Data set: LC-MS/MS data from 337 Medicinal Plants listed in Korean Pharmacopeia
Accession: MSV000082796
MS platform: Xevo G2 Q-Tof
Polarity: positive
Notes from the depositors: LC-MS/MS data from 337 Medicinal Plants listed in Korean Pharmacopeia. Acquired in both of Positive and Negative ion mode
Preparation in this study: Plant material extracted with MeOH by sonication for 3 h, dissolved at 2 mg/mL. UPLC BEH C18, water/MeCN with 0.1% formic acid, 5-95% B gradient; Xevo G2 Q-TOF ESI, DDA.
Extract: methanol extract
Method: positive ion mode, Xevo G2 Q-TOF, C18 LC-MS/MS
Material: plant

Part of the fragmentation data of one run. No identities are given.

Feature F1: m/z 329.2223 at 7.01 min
[121.9863,4]; [135.0481,5]; [143.0831,6]; [150.9846,5]; [151.0259,4]; [159.0369,3]; [164.8744,3]; [166.9774,6]; [185.1304,7]; [187.0900,5]; [192.0945,6]; [209.0029,5]; [216.0851,3]; [221.0929,4]; [221.9562,5]; [270.1327,3]; [286.1792,6]; [291.0855,7]; [329.2180,100]

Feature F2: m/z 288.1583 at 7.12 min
[104.0574,7]; [108.0372,3]; [112.0741,7]; [115.0509,56]; [116.0580,17]; [121.0325,4]; [122.0294,4]; [122.0370,10]; [131.0479,3]; [132.0548,18]; [133.0563,3]; [133.0651,4]; [137.0583,74]; [138.0452,4]; [143.0316,4]; [143.0440,18]; [143.0500,24]; [144.0541,20]; [146.0319,5]; [147.0786,10]; [151.1017,5]; [152.1020,4]; [160.0524,42]; [161.0536,5]; [161.0645,4]; [161.9686,3]; [171.0451,50]; [172.0455,11]; [175.0776,19]; [188.0444,9]; [189.0499,4]; [203.0688,100]; [204.0716,6]; [205.0730,5]; [228.1366,3]; [244.1341,5]

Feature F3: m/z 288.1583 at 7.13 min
[105.0329,4]; [112.0733,16]; [115.0529,100]; [117.0674,7]; [118.0352,5]; [122.0233,4]; [122.0340,10]; [131.0416,11]; [132.0541,10]; [133.0578,8]; [133.0659,9]; [135.0746,5]; [137.0495,11]; [137.0589,52]; [138.0631,9]; [143.0498,44]; [144.0546,18]; [145.0516,6]; [146.0349,4]; [147.0759,7]; [150.0943,6]; [151.0320,5]; [152.1062,4]; [160.0530,42]; [161.0647,5]; [171.0446,62]; [172.0461,8]; [175.0715,18]; [177.0217,4]; [188.0444,40]; [203.0456,6]; [203.0683,87]; [204.0697,6]; [204.0761,4]; [247.0317,5]; [249.0147,5]

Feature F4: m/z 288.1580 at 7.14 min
[103.0517,10]; [107.0371,5]; [112.0754,21]; [115.0543,100]; [116.0603,6]; [117.0562,7]; [122.0334,11]; [122.0395,9]; [131.0487,8]; [132.0578,23]; [135.0430,11]; [137.0579,61]; [137.0641,24]; [143.0322,9]; [143.0450,16]; [143.0565,7]; [144.0569,12]; [145.0620,18]; [147.0499,8]; [159.0780,7]; [160.0483,32]; [171.0399,26]; [171.0544,9]; [172.0545,6]; [175.0546,5]; [175.0793,28]; [185.1089,11]; [188.0397,8]; [189.0243,7]; [189.0474,9]; [203.0714,96]; [204.0703,7]; [204.0819,6]; [205.0447,7]; [230.0932,9]; [263.0213,8]

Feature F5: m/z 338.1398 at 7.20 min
[103.0539,39]; [111.0673,14]; [112.0737,21]; [115.0332,8]; [115.0516,45]; [116.0517,7]; [117.0628,17]; [117.0748,11]; [121.0553,7]; [121.0635,39]; [121.0709,29]; [127.0066,10]; [127.0480,15]; [135.0407,51]; [135.0508,7]; [136.0493,12]; [143.0412,16]; [143.0489,45]; [144.0476,16]; [157.0698,12]; [158.0637,8]; [171.0404,30]; [173.0429,11]; [173.1437,10]; [174.0577,7]; [175.0430,11]; [183.0831,9]; [190.9983,9]; [201.0453,22]; [201.0580,100]; [208.0627,8]; [211.0833,12]; [212.0620,11]; [259.1144,10]; [280.0666,10]; [298.1376,11]

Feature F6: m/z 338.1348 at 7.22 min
[103.0130,17]; [103.0587,13]; [104.0553,22]; [115.0473,36]; [115.0571,97]; [116.0565,13]; [117.0658,9]; [121.0629,100]; [135.0396,48]; [135.0493,37]; [143.0429,30]; [143.0532,11]; [144.0533,8]; [145.0270,21]; [153.0206,6]; [162.0455,8]; [164.9763,15]; [169.1035,6]; [171.0374,38]; [171.0471,13]; [173.0653,16]; [174.0613,17]; [174.8610,6]; [181.0685,11]; [183.1035,16]; [187.0777,5]; [195.0733,7]; [201.0448,48]; [201.0569,29]; [207.1224,8]; [212.0187,20]; [221.0377,6]; [242.1550,19]; [250.0995,14]; [277.8615,6]; [318.3896,6]

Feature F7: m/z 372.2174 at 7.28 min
[105.0300,18]; [105.0660,13]; [115.0551,17]; [121.0254,13]; [121.0643,8]; [126.0904,8]; [129.0709,9]; [131.0817,11]; [135.0434,100]; [139.0397,10]; [149.0171,11]; [150.0929,8]; [152.1016,8]; [163.0386,10]; [173.0661,24]; [175.0400,41]; [176.0428,14]; [177.0225,18]; [178.0888,15]; [180.1014,9]; [190.0781,13]; [198.9971,8]; [201.0503,8]; [210.0587,11]; [216.1045,10]; [224.1010,12]; [225.0949,8]; [225.1091,8]; [227.0634,7]; [234.8297,10]; [250.0822,16]; [254.8692,14]; [256.0424,8]; [260.1283,8]; [288.1377,10]; [300.1519,17]

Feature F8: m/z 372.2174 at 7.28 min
[105.0680,10]; [107.0489,13]; [111.9879,7]; [123.0482,3]; [129.0663,6]; [133.0672,4]; [135.0423,100]; [136.0404,7]; [136.0483,4]; [138.0298,10]; [141.0646,3]; [143.0731,7]; [145.0247,5]; [151.0413,10]; [159.0508,9]; [160.0453,8]; [166.9761,4]; [167.0879,16]; [167.1621,3]; [172.0846,4]; [174.9807,4]; [175.0398,15]; [179.0815,7]; [183.0428,9]; [187.0830,4]; [196.0856,5]; [198.0679,6]; [201.0659,3]; [204.9846,4]; [213.9636,13]; [216.1362,3]; [216.8275,5]; [217.0189,9]; [253.1174,5]; [342.2317,9]; [355.1693,8]

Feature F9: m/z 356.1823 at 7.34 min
[112.0760,8]; [114.0851,6]; [115.0533,4]; [117.0643,5]; [133.0240,4]; [133.0663,3]; [135.0362,10]; [135.0419,31]; [141.0594,7]; [143.0823,12]; [149.0241,4]; [149.9803,4]; [151.0315,10]; [151.0417,4]; [159.0369,5]; [167.0854,6]; [171.0798,4]; [172.0872,4]; [173.0563,6]; [173.0949,6]; [175.0388,100]; [175.0695,3]; [176.0396,6]; [177.0355,8]; [183.0090,9]; [183.0873,4]; [185.0977,11]; [190.1541,4]; [191.0328,4]; [201.0397,13]; [214.0963,6]; [229.0796,4]; [243.0997,4]; [245.1101,5]; [271.1083,7]; [304.0457,9]

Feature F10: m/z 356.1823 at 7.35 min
[112.0709,6]; [115.0511,4]; [118.0695,5]; [130.0674,3]; [131.0441,5]; [133.0663,6]; [135.0426,65]; [136.0681,4]; [140.0943,3]; [142.0791,7]; [143.0511,4]; [143.0839,5]; [144.0514,11]; [149.0594,9]; [151.0371,6]; [157.9891,5]; [167.0746,4]; [167.0877,6]; [175.0392,100]; [176.0184,6]; [182.1012,3]; [187.0476,4]; [194.1515,4]; [195.0732,4]; [197.9926,6]; [201.0801,6]; [202.0527,4]; [211.0650,4]; [213.9953,4]; [215.0939,4]; [227.0686,7]; [227.0764,6]; [243.0991,3]; [245.1033,4]; [272.0892,6]; [290.0954,4]

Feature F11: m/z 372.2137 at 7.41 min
[103.0578,5]; [106.0669,7]; [107.0362,6]; [107.0458,4]; [109.0995,6]; [119.0495,5]; [122.0949,11]; [124.0454,5]; [135.0391,33]; [135.0445,100]; [141.0718,4]; [142.0704,7]; [143.0487,4]; [144.0461,4]; [151.0404,11]; [151.0503,7]; [151.9732,6]; [155.0464,4]; [159.0783,5]; [170.0591,8]; [173.0593,4]; [176.9560,4]; [184.9681,4]; [201.0540,6]; [201.1063,5]; [205.0589,4]; [225.0696,5]; [231.0577,5]; [235.0650,6]; [241.0831,4]; [243.1352,6]; [249.0527,5]; [317.0754,4]; [330.2249,6]; [346.1378,6]; [361.1892,4]

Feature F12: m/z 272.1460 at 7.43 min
[105.0350,2]; [115.0529,68]; [116.0554,7]; [124.0749,14]; [135.0433,100]; [136.0468,9]; [137.0816,2]; [143.0485,36]; [145.0638,3]; [159.0418,7]; [171.0432,18]; [173.0572,5]; [201.0546,39]; [202.0582,7]

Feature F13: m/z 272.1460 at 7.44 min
[115.0530,78]; [116.0572,6]; [124.0676,3]; [124.0755,11]; [135.0441,100]; [136.0471,10]; [137.0836,2]; [143.0484,24]; [144.0527,3]; [145.0596,2]; [159.0446,6]; [171.0445,21]; [172.0431,3]; [173.0596,8]; [201.0541,50]; [202.0584,5]

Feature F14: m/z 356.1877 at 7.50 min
[107.0821,13]; [112.0773,15]; [135.0393,94]; [138.0855,37]; [139.0779,10]; [140.1067,12]; [145.0584,18]; [145.0642,14]; [145.1044,14]; [147.0415,13]; [152.0586,13]; [152.1017,20]; [152.8137,14]; [155.0403,21]; [157.1035,11]; [161.0279,10]; [161.0553,13]; [171.0900,12]; [173.0481,17]; [175.0409,100]; [175.0515,26]; [176.0449,52]; [178.1162,15]; [185.0488,18]; [185.1075,11]; [186.0572,17]; [186.0650,19]; [187.1086,12]; [199.0728,10]; [201.0562,13]; [210.0292,13]; [213.0483,31]; [225.0928,18]; [243.0889,13]; [273.9957,13]; [328.1879,19]

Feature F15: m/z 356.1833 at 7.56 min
[109.0633,6]; [110.0991,6]; [112.0777,13]; [119.0831,8]; [131.0865,6]; [133.0250,7]; [135.0416,51]; [135.0502,8]; [138.0880,15]; [138.0953,6]; [143.0465,6]; [147.0377,7]; [151.0353,10]; [152.0648,11]; [157.0691,7]; [159.0748,7]; [163.0354,7]; [165.0623,9]; [171.0759,10]; [173.0510,11]; [173.0622,15]; [175.0393,100]; [175.0452,45]; [175.0730,7]; [176.0415,8]; [181.0573,8]; [185.1006,19]; [188.0443,10]; [201.0507,31]; [205.1396,8]; [221.0695,6]; [223.0776,10]; [225.0886,15]; [227.0784,6]; [229.0900,6]; [340.1750,6]

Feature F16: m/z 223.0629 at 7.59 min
[112.0721,6]; [113.9596,14]; [114.9625,20]; [128.9713,7]; [133.0149,5]; [135.0112,7]; [137.0587,8]; [140.9832,6]; [142.9963,8]; [148.0103,6]; [153.0033,6]; [159.9708,7]; [162.9772,5]; [164.9592,8]; [164.9723,7]; [165.9713,8]; [177.9832,6]; [178.9726,9]; [190.9953,39]; [191.0020,100]; [192.0023,25]; [192.9772,6]; [192.9908,10]; [192.9968,6]; [194.1498,6]; [194.9536,8]; [194.9957,14]; [197.0984,10]; [197.9690,10]; [203.0012,7]; [207.0294,36]; [208.0215,6]; [209.0099,61]; [210.0100,10]; [211.0142,8]; [212.9707,12]

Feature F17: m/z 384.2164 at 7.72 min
[105.0636,5]; [107.0499,8]; [108.0539,5]; [110.1040,3]; [112.0761,11]; [113.0709,3]; [114.9679,4]; [119.0811,4]; [122.0505,4]; [124.1122,4]; [128.0569,5]; [135.0436,100]; [136.0485,21]; [137.0916,4]; [143.0543,9]; [152.1062,4]; [157.0650,4]; [163.0755,6]; [173.0638,7]; [175.0314,6]; [176.1462,6]; [182.1952,3]; [183.0812,6]; [185.0720,3]; [187.0638,5]; [216.1118,3]; [227.0662,4]; [228.0691,4]; [228.0845,3]; [238.1039,4]; [238.9876,4]; [253.1251,3]; [255.1464,4]; [268.0829,5]; [310.2168,3]; [312.1218,3]

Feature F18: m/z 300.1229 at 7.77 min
[101.0353,5]; [112.0746,4]; [119.0444,2]; [129.0270,2]; [129.0335,5]; [157.0250,31]; [157.0319,27]; [159.0392,4]; [185.0241,7]; [187.0374,50]; [188.0412,11]; [215.0327,100]; [215.0577,2]; [216.0368,11]; [300.1220,3]

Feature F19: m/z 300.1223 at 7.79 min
[100.9469,3]; [101.0371,3]; [103.0529,3]; [112.0707,2]; [115.0535,4]; [117.0763,2]; [119.0540,2]; [127.1173,3]; [129.0197,4]; [129.0347,10]; [130.0348,4]; [139.0944,3]; [140.8352,3]; [157.0231,38]; [157.0300,25]; [158.0339,7]; [158.0448,2]; [159.0371,7]; [159.0476,7]; [165.8815,3]; [165.9927,2]; [168.9964,3]; [185.0128,3]; [185.0267,2]; [187.0378,82]; [187.0461,21]; [188.0314,3]; [188.0419,9]; [197.0591,2]; [215.0256,23]; [215.0346,100]; [216.0262,4]; [216.0380,14]; [216.0480,10]

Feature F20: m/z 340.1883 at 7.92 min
[103.0505,4]; [111.0954,4]; [124.1135,4]; [124.9970,6]; [127.0491,4]; [127.0559,4]; [128.0584,32]; [128.1001,9]; [129.0651,58]; [135.0430,5]; [138.0929,7]; [150.0145,13]; [157.0641,66]; [159.0382,11]; [159.0764,11]; [166.1190,13]; [166.1282,10]; [167.0796,4]; [183.9970,4]; [185.0515,4]; [185.0622,9]; [187.0720,100]; [188.0723,6]; [188.0805,18]; [192.1380,6]; [197.1019,13]; [199.0134,4]; [202.0465,4]; [207.0812,12]; [212.0696,5]; [213.0853,8]; [226.0930,4]; [227.1097,6]; [257.1239,4]; [283.1461,4]; [303.0956,6]

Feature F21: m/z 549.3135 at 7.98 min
[115.0523,8]; [123.0775,8]; [135.0442,100]; [136.0425,10]; [136.0544,9]; [143.0525,11]; [144.0465,13]; [145.0660,8]; [149.0218,8]; [159.0415,14]; [161.0580,11]; [165.0661,9]; [173.0590,13]; [184.0698,15]; [200.0859,11]; [201.0288,6]; [201.0485,28]; [201.0581,55]; [201.0701,14]; [202.0494,10]; [208.0471,7]; [213.1122,7]; [219.0473,11]; [240.0013,12]; [246.1385,8]; [262.1522,6]; [274.1356,16]; [274.1494,31]; [275.1478,12]; [276.1690,7]; [280.1532,8]; [297.1533,7]; [298.1725,12]; [299.0704,8]; [332.1394,8]; [442.2141,6]

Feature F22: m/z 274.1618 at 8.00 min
[105.0316,2]; [115.0528,36]; [116.0564,4]; [117.0684,4]; [135.0430,100]; [136.0466,9]; [143.0483,17]; [145.0637,3]; [159.0433,4]; [171.0428,10]; [173.0586,4]; [201.0529,19]; [202.0560,3]

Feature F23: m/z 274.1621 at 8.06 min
[105.0336,4]; [115.0530,39]; [116.0565,5]; [117.0682,4]; [135.0426,100]; [136.0451,7]; [143.0431,5]; [143.0483,14]; [145.0631,3]; [150.0521,2]; [159.0436,2]; [171.0407,7]; [173.0594,4]; [201.0542,18]; [202.0588,3]

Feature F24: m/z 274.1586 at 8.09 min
[105.0315,4]; [105.0694,2]; [115.0431,6]; [115.0495,18]; [115.0556,16]; [116.0581,4]; [117.0694,4]; [135.0434,100]; [136.0464,7]; [143.0465,11]; [143.0543,6]; [144.0542,3]; [145.0641,4]; [146.0643,3]; [150.0539,2]; [159.0375,6]; [159.0475,3]; [171.0422,8]; [201.0542,19]; [202.0610,2]

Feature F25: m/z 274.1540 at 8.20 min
[103.0519,2]; [105.0316,4]; [115.0525,80]; [116.0564,7]; [117.0687,7]; [127.0518,2]; [135.0427,100]; [136.0466,10]; [143.0481,36]; [144.0507,5]; [145.0643,5]; [150.0549,3]; [159.0436,7]; [171.0429,22]; [172.0470,2]; [173.0587,9]; [201.0539,37]; [202.0576,4]

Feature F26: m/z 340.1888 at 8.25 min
[128.0420,16]; [128.0556,9]; [129.0664,100]; [130.0748,10]; [131.0447,10]; [131.0509,9]; [135.0436,27]; [136.0530,8]; [138.0931,25]; [138.1234,9]; [149.0138,16]; [155.0842,9]; [157.0550,42]; [157.0646,45]; [157.0712,11]; [165.0742,9]; [166.1179,56]; [168.0434,17]; [169.1011,10]; [173.0486,11]; [173.0588,8]; [185.0579,56]; [185.0664,10]; [187.0654,19]; [187.0765,66]; [188.0790,9]; [189.0754,11]; [191.0823,10]; [199.1012,10]; [200.0775,12]; [203.8745,9]; [207.1366,10]; [217.0716,12]; [221.9879,15]; [227.1064,16]; [228.1239,10]

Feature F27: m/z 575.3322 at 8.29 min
[135.0392,72]; [135.0515,21]; [136.0468,12]; [138.0896,24]; [146.0545,7]; [161.0636,7]; [175.0722,4]; [178.0129,4]; [234.0199,5]; [238.2486,10]; [244.0529,9]; [258.9886,5]; [265.0527,6]; [268.7377,4]; [268.8749,3]; [270.0727,7]; [277.1608,3]; [284.0901,4]; [288.1306,6]; [288.1589,100]; [288.8945,5]; [289.0712,2]; [289.1635,27]; [290.1615,9]; [291.1375,5]; [343.0633,5]; [402.1566,4]; [447.2148,4]; [483.1126,4]; [492.3122,5]; [493.2174,7]

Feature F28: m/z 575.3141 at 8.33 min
[112.0716,4]; [117.0654,3]; [135.0430,69]; [135.0514,12]; [136.0476,3]; [136.1310,3]; [138.0889,14]; [138.0941,5]; [139.0964,3]; [145.0643,2]; [152.1090,2]; [153.1212,3]; [153.1286,3]; [161.0573,7]; [174.0679,4]; [175.0755,3]; [203.0708,11]; [205.9791,3]; [206.9974,2]; [221.0595,3]; [226.0377,2]; [243.9943,3]; [285.0908,3]; [288.1576,100]; [288.1752,16]; [289.1652,28]; [290.1184,4]; [292.1447,3]; [294.1666,4]; [308.1656,3]; [334.0592,2]; [349.1991,4]; [365.1144,2]; [425.2422,4]; [481.0303,4]; [533.1743,3]

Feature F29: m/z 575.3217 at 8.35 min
[112.0723,9]; [115.0511,14]; [135.0332,14]; [135.0454,76]; [140.9961,9]; [149.0226,11]; [158.1096,10]; [164.0366,13]; [171.0399,13]; [173.9917,10]; [200.0583,11]; [201.0522,25]; [201.0624,18]; [203.0540,10]; [223.0654,12]; [282.0534,9]; [286.1405,10]; [286.1490,10]; [288.1470,38]; [288.1574,55]; [288.1726,11]; [289.1542,22]; [289.1671,10]; [291.1506,21]; [292.1343,19]; [292.1537,100]; [293.1537,15]; [294.1565,15]; [294.1791,10]; [310.1606,12]; [311.1482,13]; [327.0266,10]; [339.0877,9]; [380.1677,8]; [399.1191,11]; [408.1916,8]

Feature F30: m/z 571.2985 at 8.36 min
[112.0728,4]; [112.0788,2]; [115.0538,4]; [135.0422,11]; [136.0461,3]; [143.0482,8]; [159.0403,2]; [171.0423,6]; [173.0632,4]; [201.0542,100]; [202.0536,10]; [202.0670,4]; [286.1440,48]; [287.1451,6]; [287.1528,3]

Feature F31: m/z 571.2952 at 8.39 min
[112.0751,7]; [135.0372,6]; [135.0438,18]; [143.0492,10]; [151.0998,2]; [171.0439,11]; [173.0551,2]; [173.0645,4]; [201.0540,100]; [202.0587,22]; [203.0622,3]; [286.1430,54]; [287.1417,4]; [287.1572,3]

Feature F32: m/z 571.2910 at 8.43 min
[115.0584,6]; [122.0617,5]; [135.0415,28]; [144.0520,2]; [145.0536,3]; [145.0615,3]; [151.0934,5]; [160.0500,4]; [171.0372,4]; [193.0470,3]; [196.0742,3]; [201.0520,100]; [202.0535,7]; [202.0606,8]; [203.0500,2]; [203.0629,3]; [203.0806,3]; [213.1197,4]; [218.1126,3]; [219.0855,5]; [267.0392,2]; [270.1125,2]; [285.0907,4]; [286.1327,13]; [286.1453,18]; [286.1591,4]; [287.1354,5]; [288.1523,4]; [308.1305,3]; [316.0190,3]; [343.0707,3]; [379.1699,5]; [389.1135,3]; [396.1702,3]; [417.0909,3]; [530.1894,3]

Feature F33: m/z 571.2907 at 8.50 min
[112.0714,3]; [112.0769,3]; [117.0715,2]; [135.0441,10]; [136.0515,5]; [171.0509,4]; [172.0455,2]; [173.0556,9]; [173.0625,5]; [174.0654,4]; [185.0573,4]; [185.0975,3]; [201.0536,100]; [202.0547,7]; [203.0624,4]; [217.1423,2]; [265.0669,2]; [286.1411,74]; [287.1500,24]; [324.1243,2]; [336.0207,5]; [354.0832,2]; [408.1016,3]

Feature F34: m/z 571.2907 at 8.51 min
[104.1084,2]; [112.0719,4]; [115.0577,2]; [117.0761,2]; [135.0428,9]; [136.1093,3]; [143.0435,7]; [149.0321,2]; [156.0564,3]; [168.0120,2]; [189.0529,3]; [201.0537,100]; [202.0606,5]; [203.0626,4]; [215.0649,2]; [228.1277,3]; [237.0579,3]; [240.9906,2]; [252.0895,4]; [256.0937,2]; [267.1104,2]; [278.0523,2]; [286.0926,2]; [286.1309,12]; [286.1436,60]; [287.1453,7]; [291.0759,2]; [339.0128,4]; [459.2392,2]

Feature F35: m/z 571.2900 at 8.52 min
[112.0746,4]; [135.0437,13]; [143.0520,4]; [151.0964,3]; [171.0439,11]; [173.0577,3]; [201.0544,100]; [201.0762,3]; [202.0654,13]; [277.0504,2]; [286.1422,56]; [287.1334,4]; [287.1504,4]; [294.0392,3]

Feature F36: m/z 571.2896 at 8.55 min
[112.0719,7]; [112.0797,2]; [115.0504,2]; [115.0570,3]; [116.0591,2]; [124.9658,2]; [135.0360,5]; [135.0469,13]; [135.0546,2]; [139.1038,4]; [143.0430,5]; [143.0513,6]; [145.0295,2]; [148.0485,3]; [161.0521,2]; [171.0423,3]; [171.0535,4]; [173.0576,3]; [201.0546,100]; [202.0518,4]; [202.0627,10]; [250.1110,4]; [286.1453,65]; [287.1490,12]; [288.1550,3]; [390.0331,2]; [419.1672,2]

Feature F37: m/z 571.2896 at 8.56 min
[101.0955,4]; [112.0828,6]; [115.0501,4]; [116.0514,5]; [135.0423,11]; [136.0500,5]; [143.0435,11]; [144.0364,3]; [148.0737,5]; [150.0889,6]; [151.1008,5]; [156.0776,6]; [171.0475,18]; [173.0542,6]; [186.0634,4]; [189.0568,6]; [197.0633,6]; [201.0530,100]; [202.0437,5]; [202.0592,33]; [212.0605,4]; [217.0333,7]; [227.0328,6]; [269.0478,4]; [284.0093,6]; [286.1320,25]; [286.1460,53]; [287.0902,4]; [287.1449,11]; [287.1561,10]; [301.0661,4]; [325.0970,4]; [331.0389,4]; [354.1125,9]; [371.8044,4]; [382.0820,8]

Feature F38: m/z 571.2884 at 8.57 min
[109.0984,10]; [112.0718,17]; [112.0783,27]; [115.0511,14]; [135.0419,24]; [136.0428,22]; [138.1245,11]; [144.0524,12]; [150.0273,9]; [151.1014,10]; [171.0369,15]; [175.1054,21]; [185.0495,8]; [199.0149,13]; [201.0561,100]; [202.0493,16]; [202.0593,20]; [211.0762,12]; [219.0235,7]; [221.0981,9]; [233.1362,19]; [255.0613,12]; [258.1176,9]; [262.1950,7]; [286.1342,31]; [286.1422,87]; [287.1405,25]; [288.1451,8]; [289.1662,10]; [308.1183,11]; [319.0670,11]; [335.0918,8]; [344.0884,8]; [362.1074,8]; [431.1837,12]; [458.1945,7]

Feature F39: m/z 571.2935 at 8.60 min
[115.0511,19]; [135.0420,35]; [136.0524,13]; [143.0478,13]; [151.0931,11]; [171.0136,12]; [171.0370,12]; [171.0449,12]; [197.0633,8]; [201.0213,11]; [201.0502,100]; [201.0581,76]; [202.0588,26]; [203.0659,14]; [238.0816,10]; [239.1088,9]; [240.0483,15]; [261.0291,5]; [263.0622,9]; [267.0450,10]; [267.0773,11]; [282.3248,5]; [286.1395,90]; [286.1599,9]; [287.1527,13]; [296.1048,6]; [299.0696,11]; [326.1057,7]; [340.0488,20]; [345.1210,7]; [366.0688,10]; [389.1080,7]; [424.0419,9]; [459.2061,8]; [475.0901,7]; [489.2678,7]

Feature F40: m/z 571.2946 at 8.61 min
[112.0720,9]; [115.0571,3]; [127.0542,2]; [135.0391,12]; [135.0477,8]; [143.0484,3]; [144.0483,2]; [171.0430,6]; [173.0536,12]; [174.0630,2]; [201.0538,100]; [202.0559,5]; [202.0623,13]; [203.0659,2]; [215.1192,2]; [225.0728,3]; [283.0739,2]; [286.1401,52]; [287.1321,6]; [287.1541,10]; [345.1004,3]; [437.1625,4]; [440.1033,3]
